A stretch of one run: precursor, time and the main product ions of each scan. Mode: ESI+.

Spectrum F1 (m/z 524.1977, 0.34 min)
365.1106 32
319.1565 27
308.1741 35
306.0832 21
300.8589 21
275.1088 90
274.0954 79
273.0948 999
184.0751 34
183.0853 80
182.0809 579
166.0559 75
165.0545 510
147.0448 97
145.0495 21
137.0781 87
136.0752 576
124.0457 21
123.0440 138
119.0496 42
110.0723 31

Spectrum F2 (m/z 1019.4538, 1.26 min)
1019.4518 999
834.3765 78
833.3953 227
573.2510 234
555.2409 204
548.2530 119
537.2343 61
472.2000 65
449.2136 55
448.2149 211
447.2076 905
387.1889 62
385.1708 101
369.1758 96
365.1073 74
351.1650 53
249.1078 97
199.1066 76

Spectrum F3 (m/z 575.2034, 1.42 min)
300.0999 80
299.0943 308
283.0712 93
282.0697 999
256.0928 68
253.0511 53
239.0646 285
236.0284 252
211.0691 67
210.0490 359
193.0227 379

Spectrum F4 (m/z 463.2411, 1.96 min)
299.1328 70
240.1350 110
239.1487 39
215.1368 90
147.0437 39
136.0760 999
129.1022 244
129.0675 67
91.0551 45

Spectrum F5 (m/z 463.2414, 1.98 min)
420.1846 26
403.1597 20
368.2073 27
367.2072 48
351.1615 25
350.1780 22
343.2291 37
299.1373 105
292.1302 46
241.1399 23
240.1307 85
239.1508 79
239.1104 49
215.1383 205
211.1209 42
195.0769 24
181.0992 53
146.0917 28
137.0791 85
136.0755 999
130.0971 20
129.1028 172
128.0810 25
119.0496 64
101.0706 42
91.0559 47
84.0839 20

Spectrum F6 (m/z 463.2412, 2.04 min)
367.2098 34
343.2346 33
299.1388 72
292.1288 43
240.1340 132
240.1005 29
239.1488 102
239.1134 36
216.1420 27
215.1375 156
181.0968 44
177.0500 39
147.0431 34
146.0916 26
137.0801 92
136.0754 999
129.1026 194
129.0654 37
128.0812 28
119.0490 65
101.0710 21
91.0551 67
84.0821 33
84.0467 28

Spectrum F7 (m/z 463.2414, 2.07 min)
367.2088 26
343.2347 31
299.1367 86
292.1292 43
257.1264 43
241.1337 22
240.1337 111
240.0955 24
239.1474 85
239.1135 40
216.1438 22
215.1387 173
211.1176 32
181.0957 47
177.0486 32
147.0419 37
146.0928 33
137.0796 93
136.0757 999
130.1051 34
129.1021 220
129.0656 26
119.0492 68
101.0724 37
91.0548 53
84.0451 35

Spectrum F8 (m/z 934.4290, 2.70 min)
934.4291 999
788.3787 209
787.3777 425
770.3693 115
769.3665 228
751.3563 101
747.3531 246
746.3511 589
689.3126 154
688.3088 417
671.3063 104
670.2990 295
652.2881 140
617.2714 191
600.3008 96
599.2953 281
581.2523 113
501.2355 97
500.2323 342
488.2295 67
470.2211 125
429.1945 232
411.1825 97
401.1998 103
302.1332 110
300.1523 94
282.1428 136
199.1062 78

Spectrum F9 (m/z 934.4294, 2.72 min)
934.4288 999
788.3805 207
787.3776 437
770.3683 110
769.3708 253
751.3560 130
747.3563 271
746.3499 668
689.3124 138
688.3102 451
671.3047 118
670.3012 344
652.2890 189
617.2741 202
600.2968 91
599.2939 274
581.2524 143
501.2343 105
500.2325 390
470.2211 147
429.1952 381
411.1834 120
401.2002 132
302.1326 147
300.1533 130
282.1425 194
264.1332 89
199.1066 113

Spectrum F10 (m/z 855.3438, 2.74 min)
855.3418 725
758.3723 120
757.3660 241
641.2175 95
640.2359 323
639.2336 999
611.2411 186
543.2404 196
542.2618 327
541.2582 954
524.2502 78
523.2462 199
514.2627 72
513.2631 210
510.1922 88
425.1042 240
413.2165 67
412.2144 127
355.1894 75
328.1322 71
327.1288 411
299.1331 147
286.1726 70
256.0914 81
218.1173 65
217.1167 704
215.1378 169
187.1426 197

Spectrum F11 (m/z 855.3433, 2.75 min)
855.3431 852
758.3671 139
757.3680 246
641.2134 71
640.2366 376
639.2347 909
621.2235 74
612.2390 79
611.2350 151
543.2399 310
542.2600 270
541.2577 999
524.2482 63
523.2472 186
513.2615 256
510.1882 75
425.1068 224
412.2173 142
355.1973 124
354.0701 75
327.1278 421
299.1350 148
286.1751 91
256.0917 74
218.1193 86
217.1169 744
215.1369 148
187.1417 131

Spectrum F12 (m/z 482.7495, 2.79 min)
461.2586 113
443.2226 67
425.2387 132
407.2168 66
407.1880 72
377.2149 191
349.2212 85
298.1736 54
281.1677 64
280.1611 117
279.1280 64
278.1457 67
256.1322 57
246.1320 163
245.1292 133
244.1273 999
233.1267 192
227.1011 239
209.1233 61
181.0958 97
179.1173 88
153.1006 74
147.0750 494
136.0777 118
130.0488 197
129.1019 58
115.0857 73
70.0660 200

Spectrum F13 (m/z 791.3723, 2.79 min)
791.3707 606
659.3221 315
641.3118 165
577.2456 221
531.2789 155
530.2791 406
513.2717 128
512.2717 172
503.2920 130
502.2816 336
445.1889 247
432.2116 219
431.2095 999
417.1934 181
413.2007 193
361.1714 130
344.1468 138
330.1623 149
316.1853 210
316.1488 324
262.1027 268
244.0908 281
229.1152 224
217.0811 250
215.1380 681
215.0996 132
187.1426 824
187.1090 120

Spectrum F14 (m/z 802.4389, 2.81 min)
802.4391 999
604.3114 20
603.3098 52
560.3207 76
559.3183 191
532.3292 20
531.3249 39
505.2445 113
504.2400 401
462.2715 21
460.2474 25
417.2460 31
407.1903 56
396.2581 50
300.2069 20
299.2056 105
281.1956 30
261.1211 73
245.1307 106
244.1274 933
233.1270 45
197.1262 19
183.1468 25
181.1322 28
147.0755 46
129.1017 21
84.0812 30

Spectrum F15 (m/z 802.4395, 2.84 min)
802.4399 936
603.3102 43
587.2969 39
560.3227 94
559.3195 240
531.3251 60
506.2528 23
505.2440 136
504.2403 371
462.2628 25
460.2518 36
417.2480 32
407.1894 71
396.2594 56
299.2052 104
282.1796 27
281.1963 44
262.1264 21
261.1213 79
245.1311 150
244.1273 999
233.1282 45
197.1283 21
183.1479 55
181.1302 31
147.0774 29
129.1003 25
84.0817 31

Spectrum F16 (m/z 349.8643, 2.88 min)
347.1891 50
315.1981 42
297.1886 44
286.1382 21
256.1637 31
240.1328 50
228.1689 34
216.1324 203
210.1583 26
203.1203 40
201.0860 58
198.1223 42
189.0681 46
183.1475 25
181.0958 21
161.0735 24
158.0981 22
157.0963 51
155.1166 104
130.1051 65
129.1016 999
110.0954 53
110.0699 31
104.0529 133
84.0811 167
72.0825 102

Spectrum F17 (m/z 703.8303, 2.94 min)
598.2660 92
597.2596 172
575.7906 91
546.7656 94
528.2905 426
527.2879 999
518.7648 94
518.2559 172
508.2155 114
411.1955 117
406.2070 93
389.0853 162
371.0764 428
353.0634 159
341.1422 113
340.1599 116
311.1800 165
301.1109 125
283.1360 140
269.1212 108
241.0346 212
226.1144 95
212.1025 154
187.0692 182
177.0210 101
172.1071 91
159.0757 122
155.0806 157

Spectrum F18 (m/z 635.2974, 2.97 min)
635.2991 57
422.1694 92
421.1682 422
404.1433 62
345.1820 32
344.1792 162
327.1706 37
326.1687 186
294.1313 27
293.1297 129
292.1264 758
276.1042 32
275.1000 158
264.1325 88
258.1063 140
258.0757 37
241.0813 59
230.1112 34
216.1406 105
215.1372 999
209.0909 218
182.0991 70
181.0960 530
169.1326 27
137.0783 87
136.0746 802
118.0860 126
70.0669 32

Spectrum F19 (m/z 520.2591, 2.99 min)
367.2037 64
351.1636 57
343.2325 89
337.1141 47
299.1372 45
292.1263 91
278.1123 91
257.1568 56
257.1220 86
251.1220 65
250.1160 406
240.1317 231
239.1470 167
239.1098 59
233.0896 101
216.1389 56
215.1377 359
205.0954 53
191.0805 70
188.0697 61
181.0962 87
146.0587 227
137.0777 87
136.0749 999
129.1014 322
129.0636 38
128.0820 39
101.0701 50

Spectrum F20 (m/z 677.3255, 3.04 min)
677.3275 181
659.3179 58
531.2794 66
530.2762 225
512.2655 157
502.2809 162
463.1985 188
432.2129 112
431.2087 480
417.1934 64
413.1980 158
399.1835 70
330.1624 81
316.1827 144
316.1464 217
298.1721 58
288.1529 73
247.1261 314
217.0797 374
216.1398 87
215.1366 695
215.1012 107
189.0856 59
188.1454 105
187.1423 999
187.1069 153
173.1264 120
148.0594 129

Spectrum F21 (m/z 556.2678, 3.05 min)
459.2469 105
442.2255 146
401.6979 96
401.2032 270
392.6908 131
373.1710 83
355.1935 151
344.1942 86
327.1644 97
321.6787 100
321.1802 156
284.1407 98
283.1401 489
263.1358 102
240.1343 139
232.1247 86
227.1005 122
217.1158 178
216.0941 163
199.1055 224
173.1265 122
137.0784 97
136.0742 999
133.0605 187
129.1009 515
129.0649 81
120.0798 779
86.0952 70

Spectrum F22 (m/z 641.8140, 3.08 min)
641.8145 64
631.2703 70
573.3113 92
485.7343 63
485.2327 106
471.2383 53
428.6925 82
398.1676 50
397.1611 257
391.1694 108
380.6687 132
380.1661 209
366.1719 57
363.1733 196
324.6520 71
315.1694 166
314.1676 999
302.1412 69
270.1053 55
269.1039 237
266.1221 104
241.1084 51
235.1164 161
218.1189 86
217.1155 632
166.0593 71
110.0702 50
70.0660 54

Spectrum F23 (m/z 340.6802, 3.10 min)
244.1269 45
226.1158 132
209.0893 47
184.1069 26
175.0692 24
157.0590 50
130.1034 33
129.1008 536
121.0829 69
120.0798 999
103.0536 144
86.0970 22
84.0810 123

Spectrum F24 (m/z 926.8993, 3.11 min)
906.4839 115
905.4819 250
788.4027 82
770.3952 100
752.3811 42
700.3618 38
699.3604 71
598.3085 37
529.2924 77
495.1739 59
428.2449 93
329.1789 151
293.1021 43
292.0989 300
275.0921 129
274.0882 999
256.0770 90
232.0792 45
215.0513 61
214.0675 43
204.0835 121
197.0420 115
196.0588 37
186.0742 92
179.0321 51
167.0324 128
126.0532 54
121.0274 70

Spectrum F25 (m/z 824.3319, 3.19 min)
824.3306 228
727.3585 223
726.3560 411
677.2785 97
587.3030 74
586.2985 195
580.3070 140
579.3056 455
565.2028 138
564.1966 337
536.2021 156
467.2263 238
466.2228 999
465.1321 342
439.2382 99
438.2285 363
423.1811 223
395.1879 83
368.1573 110
367.1565 438
339.1598 131
326.1679 246
324.1162 222
238.1125 85
227.1002 204
210.1223 69
195.0747 105
167.0809 134

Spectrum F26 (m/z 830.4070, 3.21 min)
830.4075 999
814.3759 33
813.4066 27
760.3696 22
759.3705 23
449.1995 47
386.1530 30
303.1271 22
272.1303 35
255.1139 25
251.1001 22
202.0815 36
174.1316 26
173.1272 46

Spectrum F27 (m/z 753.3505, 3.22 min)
753.3520 67
714.2863 58
703.8375 78
703.5725 68
703.3292 102
670.2590 69
618.3124 53
566.7417 51
494.2702 63
452.2332 62
451.2215 176
449.2008 120
322.1756 57
304.1565 56
258.1045 104
251.1010 143
230.1368 53
201.1208 140
174.1293 109
173.1259 999
171.1085 49
150.0558 92
141.1007 92
129.1018 114
129.0628 108
128.1066 62
101.0700 50
70.0683 65

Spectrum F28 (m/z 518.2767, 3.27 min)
387.1798 168
369.1689 244
323.2051 130
286.1351 141
283.1618 240
268.1257 186
261.1425 215
226.1518 247
199.1045 366
192.1018 167
187.1430 183
187.0667 147
185.1258 261
181.0946 198
171.1096 457
159.0746 215
158.1357 129
157.1315 999
148.0591 388
141.0624 202
133.0583 826
130.0472 128
129.1007 567
126.0531 132
102.0537 170
86.0968 899
84.0792 159
70.0675 188

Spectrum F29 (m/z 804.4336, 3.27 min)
804.4355 406
768.4175 79
688.3636 74
687.3587 207
670.3472 93
669.3443 133
616.3227 81
598.3063 196
497.2621 135
479.2579 85
478.2410 167
460.2344 117
442.2254 167
428.2434 320
410.2398 107
371.1869 74
361.1648 102
343.1555 88
329.1780 111
328.2000 96
327.1978 370
311.1665 91
290.1657 106
270.1414 87
229.1320 140
228.1310 999
211.1052 92
200.1356 122

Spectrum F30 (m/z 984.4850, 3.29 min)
984.4839 999
967.4647 36
966.4716 27
897.4551 36
840.4252 24
839.4197 91
838.4178 193
821.4030 35
820.4079 58
801.4040 24
800.4044 50
740.3531 35
739.3515 87
721.3405 28
639.3114 22
638.3057 71
574.3112 25
525.2662 47
524.2640 145
496.2687 38
461.2289 35
437.2333 58
412.1830 23
411.1814 113
324.1510 41
282.1405 28
185.0896 72
157.0950 66

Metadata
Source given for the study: food metagenome
MS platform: maXis
Run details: material: yogurt; extract: ethanol; method: C18 reversed-phase UHPLC, maXis Impact, positive mode
Title: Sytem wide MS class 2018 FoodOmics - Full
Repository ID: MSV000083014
